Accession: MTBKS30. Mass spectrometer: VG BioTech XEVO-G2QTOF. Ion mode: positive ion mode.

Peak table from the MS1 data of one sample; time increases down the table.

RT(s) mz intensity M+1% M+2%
604 522.343 1.5e2 - -
605 112.517 2.8e2 - -
605 522.370 1.5e2 - -
606 141.984 3.6e2 - -
606 110.021 1.7e2 - -
606 85.075 1.4e2 - -
606 139.988 5.8e2 - -
606 205.083 1.6e2 - -
606 160.101 1.3e2 - -
607 156.988 2.3e2 - -
607 195.996 1.3e2 - -
607 279.235 1.2e2 - -
607 283.255 1.7e2 - -
607 381.084 1.4e2 - -
607 132.532 1.4e2 - -
607 317.112 1.4e2 - -
607 156.992 2.0e2 - -
608 94.044 2.8e2 - -
608 113.016 2.4e2 - -
608 255.231 1.7e2 - -
608 251.141 1.2e2 - -
608 169.085 2.3e2 - -
608 104.105 1.4e2 - -
608 110.020 2.7e2 - -
608 91.500 1.8e2 - -
609 142.122 2.4e2 - -
609 703.219 2.3e2 - -
609 121.065 1.5e2 - -
609 381.078 1.4e2 - -
609 944.391 2.1e2 - -
609 283.263 4.0e2 - -
609 149.931 1.3e2 - -
609 91.503 2.4e2 - -
609 140.994 2.2e2 - -
609 195.991 1.4e2 - -
609 158.985 1.2e2 - -
610 113.018 3.6e2 - -
610 224.166 2.0e2 - -
610 148.061 1.8e2 - -
610 186.983 3.0e2 - -
610 135.082 1.6e2 - -
610 439.291 1.3e2 - -
610 140.998 1.2e2 - -
610 160.097 2.1e2 - -
610 142.125 2.0e2 - -
610 182.965 1.9e2 - -
611 85.076 1.3e2 - -
611 140.993 2.3e2 - -
611 525.225 1.6e2 - -
611 223.988 2.8e2 - -
611 381.073 2.5e2 - -
611 112.516 2.2e2 - -
611 284.263 1.7e2 - -
611 130.047 1.6e2 - -
611 101.071 1.4e2 - -
611 171.151 1.4e2 - -
612 131.533 3.3e2 - -
612 135.078 2.0e2 - -
612 140.996 1.9e2 - -
613 147.929 1.5e2 - -
613 184.983 6.2e2 - -
613 473.366 1.5e2 - -
613 944.350 1.2e2 - -
613 944.368 2.8e2 - -
613 156.991 2.0e2 - -
614 128.106 2.0e2 - -
614 381.082 2.0e2 - -
614 160.096 1.8e2 - -
614 284.912 1.4e2 - -
614 223.992 3.0e2 - -
614 279.228 1.3e2 - -
615 283.267 4.0e2 - -
615 128.107 1.8e2 - -
615 532.321 1.4e2 - -
615 149.021 1.4e2 - -
615 148.057 1.4e2 - -
617 112.519 3.3e2 - -
617 94.044 1.8e2 - -
617 701.299 1.3e2 - -
617 142.121 3.0e2 - -
617 532.330 1.9e2 - -
617 267.266 1.5e2 - -
617 171.149 1.4e2 - -
617 188.958 1.4e2 - -
617 509.383 1.3e2 - -
617 176.088 2.3e2 - -
618 283.261 5.7e2 - -
618 91.503 2.7e2 - -
618 591.263 2.5e2 46 -
618 141.984 2.0e2 - -
618 701.274 1.3e2 - -
618 149.933 1.2e2 - -
618 163.040 2.1e2 - -
618 297.238 1.4e2 - -
618 151.034 1.2e2 - -
618 148.059 2.2e2 - -
618 532.335 2.1e2 - -
618 149.929 1.7e2 - -
618 128.102 1.7e2 - -
618 313.277 1.3e2 - -
618 130.049 3.3e2 - -
618 135.081 2.5e2 - -
618 279.228 1.9e2 - -
619 169.090 1.8e2 - -
619 333.245 1.4e2 - -
619 186.981 3.3e2 - -
619 224.165 2.4e2 - -
619 110.014 1.4e2 - -
619 140.996 1.8e2 - -
620 409.271 1.6e2 - -
620 241.221 1.2e2 - -
620 297.248 1.4e2 - -
620 188.960 1.5e2 - -
620 667.257 1.4e2 - -
621 139.987 4.9e2 - -
621 313.268 2.0e2 - -
621 160.096 1.6e2 - -
621 255.230 2.2e2 - -
621 113.015 2.2e2 - -
621 153.124 1.8e2 - -
621 160.101 1.3e2 - -
621 135.082 1.8e2 - -
621 667.279 1.3e2 - -
621 186.984 2.9e2 - -
621 205.190 1.3e2 - -
622 283.261 6.2e2 - -
622 163.037 2.4e2 - -
622 160.982 1.2e2 - -
622 156.988 2.2e2 - -
622 491.377 2.1e2 - -
622 121.065 2.0e2 - -
622 624.263 2.9e2 - -
622 182.961 2.2e2 - -
622 141.984 2.2e2 - -
622 128.108 1.8e2 - -
622 147.930 1.8e2 - -
622 91.502 1.9e2 - -
622 622.228 1.7e2 - -
622 142.121 3.2e2 - -
622 94.046 1.5e2 - -
623 90.505 6.9e2 - -
623 135.079 3.0e2 - -
623 241.211 1.3e2 - -
623 139.989 3.4e2 - -
623 190.955 1.9e2 - -
623 163.040 3.0e2 - -
623 313.274 2.2e2 - -
623 178.988 1.4e2 - -
624 141.985 2.3e2 - -
624 710.325 1.9e2 - -
624 710.305 1.8e2 - -
624 592.264 1.7e2 - -
624 279.229 1.2e2 - -
624 591.253 3.6e2 - -
624 284.265 1.6e2 - -
624 113.018 3.4e2 - -
624 255.234 2.2e2 - -
624 94.044 1.9e2 - -
624 128.105 1.7e2 - -
624 140.995 1.6e2 - -
625 639.282 3.0e2 - -
625 114.017 1.5e2 - -
625 151.036 2.5e2 - -
625 532.322 1.8e2 - -
625 449.103 1.6e2 - -
625 116.071 1.4e2 - -
625 131.531 1.9e2 - -
625 85.076 1.6e2 - -
625 130.053 1.5e2 - -
625 176.088 1.2e2 - -
626 640.287 1.6e2 - -
627 301.209 1.7e2 - -
627 639.268 2.5e2 - -
627 91.506 2.1e2 - -
627 188.957 2.1e2 - -
627 156.989 1.8e2 - -
627 195.993 1.4e2 - -
628 301.219 2.8e2 - -
628 173.128 2.2e2 - -
628 313.275 1.8e2 - -
628 169.082 1.8e2 - -
628 140.999 2.1e2 - -
628 190.956 1.6e2 - -
628 143.958 1.8e2 - -
628 101.070 1.5e2 - -
628 623.278 1.2e2 - -
628 127.036 1.2e2 - -
629 112.517 3.3e2 - -
629 532.325 2.3e2 - -
629 283.259 5.1e2 30 -
629 223.988 5.1e2 - -
629 283.270 2.4e2 - -
629 449.111 1.5e2 - -
629 267.268 1.5e2 - -
629 186.981 3.2e2 - -
629 148.059 2.6e2 - -
629 110.019 2.1e2 - -
629 156.993 1.9e2 - -
629 579.279 1.9e2 - -
630 173.130 2.6e2 - -
630 639.250 2.5e2 - -
630 132.530 1.6e2 - -
630 156.987 1.8e2 - -
630 281.254 1.6e2 - -
630 639.294 1.2e2 - -
630 504.289 1.9e2 - -
630 91.503 3.3e2 - -
630 469.255 1.6e2 - -
631 169.086 2.6e2 - -
631 580.283 1.5e2 - -
631 149.931 1.2e2 - -
631 283.263 6.3e2 - -
631 90.509 3.8e2 - -
631 131.533 2.6e2 - -
631 449.109 1.3e2 - -
631 178.990 2.0e2 - -
631 639.275 1.8e2 - -
632 141.982 2.8e2 - -
632 353.269 1.6e2 - -
632 148.062 1.3e2 - -
632 140.996 2.9e2 - -
632 592.271 1.8e2 - -
632 579.287 3.8e2 - -
632 532.335 2.2e2 - -
633 182.961 2.4e2 - -
633 531.346 3.3e2 - -
633 510.421 1.7e2 - -
633 635.210 1.3e2 - -
633 515.372 1.7e2 - -
633 130.049 1.7e2 - -
633 458.360 1.3e2 - -
633 539.456 1.8e2 - -
633 160.980 1.4e2 - -
634 493.387 4.2e2 - -
634 141.985 1.7e2 - -
634 111.115 1.5e2 - -
634 538.448 6.9e2 - -
634 163.038 2.8e2 - -
634 174.954 1.3e2 - -
634 539.445 1.8e2 - -
634 99.511 1.4e2 - -
634 484.369 1.3e2 - -
635 457.364 4.7e2 - -
635 199.170 1.8e2 - -
635 579.278 2.5e2 - -
635 505.298 2.0e2 - -
635 667.253 1.4e2 - -
635 190.958 1.2e2 - -
635 591.261 1.9e2 - -
635 169.082 1.6e2 - -
636 622.248 4.4e2 - -
636 163.041 1.8e2 - -
636 149.932 1.3e2 - -
636 622.240 3.3e2 - -
636 538.458 3.7e2 - -
638 190.953 1.6e2 - -
638 153.125 1.5e2 - -
638 223.993 3.7e2 - -
638 255.231 1.7e2 - -
638 142.123 1.5e2 - -
638 101.070 1.3e2 - -
638 188.957 2.2e2 - -
638 176.092 1.8e2 - -
638 99.510 1.4e2 - -
638 91.501 1.3e2 - -
639 186.976 2.0e2 - -
639 182.963 1.8e2 - -
639 224.164 2.8e2 - -
639 284.910 2.1e2 - -
639 624.255 1.8e2 - -
639 135.080 2.3e2 - -
639 223.988 3.9e2 - -
639 171.149 1.3e2 - -
640 284.267 1.8e2 - -
640 128.105 1.4e2 - -
640 178.992 1.2e2 - -
640 147.931 1.6e2 - -
640 113.016 3.5e2 - -
641 284.913 3.0e2 - -
641 176.095 1.5e2 - -
641 190.955 1.4e2 - -
641 142.126 1.5e2 - -
641 135.078 1.8e2 - -
641 281.248 1.6e2 - -
641 255.236 1.3e2 - -
642 609.275 3.3e2 33 -
642 224.161 2.4e2 - -
642 141.982 3.1e2 - -
642 132.532 1.4e2 - -
642 186.982 4.3e2 - -
642 91.504 3.2e2 - -
642 149.930 1.3e2 - -
642 158.962 1.2e2 - -
643 135.081 1.9e2 - -
643 182.960 1.8e2 - -
643 171.148 1.5e2 - -
643 130.048 1.4e2 - -
644 90.506 5.7e2 - -
644 335.257 5.4e2 - -
644 224.163 2.9e2 - -
644 186.978 3.3e2 - -
644 335.262 6.9e2 - -
644 139.987 5.9e2 - -
644 111.520 5.4e2 - -
644 131.533 4.1e2 - -
644 156.988 2.7e2 - -
644 309.203 1.3e2 - -
644 140.994 3.2e2 - -
644 113.014 2.8e2 - -
644 132.533 1.3e2 - -
644 281.242 1.2e2 - -
645 128.106 1.7e2 - -
645 188.958 1.2e2 - -
645 158.982 1.4e2 - -
646 121.064 1.5e2 - -
646 141.984 1.3e2 - -
648 1213.494 1.3e2 - -
650 636.261 6.8e2 - -
650 708.311 2.0e2 70 -
651 263.240 5.2e2 - -
651 255.234 3.3e2 - -
651 111.021 7.4e2 - -
651 639.258 2.7e2 - -
651 605.239 2.7e2 - -
651 381.083 2.2e2 - -
651 336.324 1.7e2 - -
651 714.295 1.5e2 - -
652 708.296 1.9e2 - -
652 354.656 1.6e2 - -
652 299.257 1.6e2 - -
652 171.139 1.5e2 - -
652 672.297 1.4e2 - -
652 465.374 3.2e2 - -
652 223.989 2.6e2 - -
652 621.252 2.4e2 - -
652 547.347 2.1e2 - -
652 469.258 2.1e2 - -
652 715.289 2.0e2 - -
652 547.375 1.9e2 - -
652 363.310 1.7e2 - -
652 610.267 1.5e2 - -
653 685.298 2.4e2 38 -
653 636.285 2.0e2 - -
653 90.505 1.7e2 - -
653 527.435 1.6e2 - -
653 109.100 1.4e2 - -
653 135.116 1.2e2 - -
653 263.236 7.0e2 - -
653 609.284 2.4e2 34 -
653 245.227 2.2e2 - -
653 605.280 1.7e2 - -
653 202.176 1.2e2 - -
654 525.221 5.5e2 27 -
654 465.384 4.2e2 - -
654 123.116 1.4e2 - -
654 460.305 1.3e2 - -
654 185.189 1.3e2 - -
654 622.241 1.2e2 - -
654 373.263 1.2e2 - -
654 352.319 5.0e2 - -
654 377.324 4.2e2 - -
654 153.122 2.6e2 - -
654 422.383 2.2e2 - -
654 635.422 2.0e2 - -
654 97.101 1.8e2 - -
654 636.420 1.4e2 - -
654 683.279 1.3e2 - -
656 110.020 5.2e2 - -
656 526.437 5.2e2 - -
656 249.258 5.1e2 - -
656 591.384 4.6e2 - -
656 171.147 3.7e2 - -
656 621.287 3.5e2 - -
656 421.352 3.0e2 - -
656 438.382 2.9e2 - -
656 509.394 2.2e2 - -
656 130.159 1.6e2 - -
656 181.121 1.5e2 - -
656 165.162 1.5e2 - -
656 81.069 1.3e2 - -
657 503.335 5.5e2 - -
657 149.022 4.4e2 - -
657 415.282 3.5e2 - -
657 421.347 3.2e2 - -
657 482.403 2.9e2 - -
657 670.263 2.6e2 - -
657 587.339 2.0e2 - -
657 241.217 2.0e2 - -
657 187.129 1.9e2 - -
657 422.358 1.8e2 - -
657 620.257 1.8e2 - -
657 282.283 1.7e2 - -
657 279.159 1.7e2 - -
657 137.133 1.6e2 - -
657 268.082 1.6e2 - -
657 177.056 1.5e2 - -
657 433.151 1.4e2 - -
658 377.329 7.1e2 23 -
658 459.311 6.5e2 - -
658 525.238 3.6e2 - -
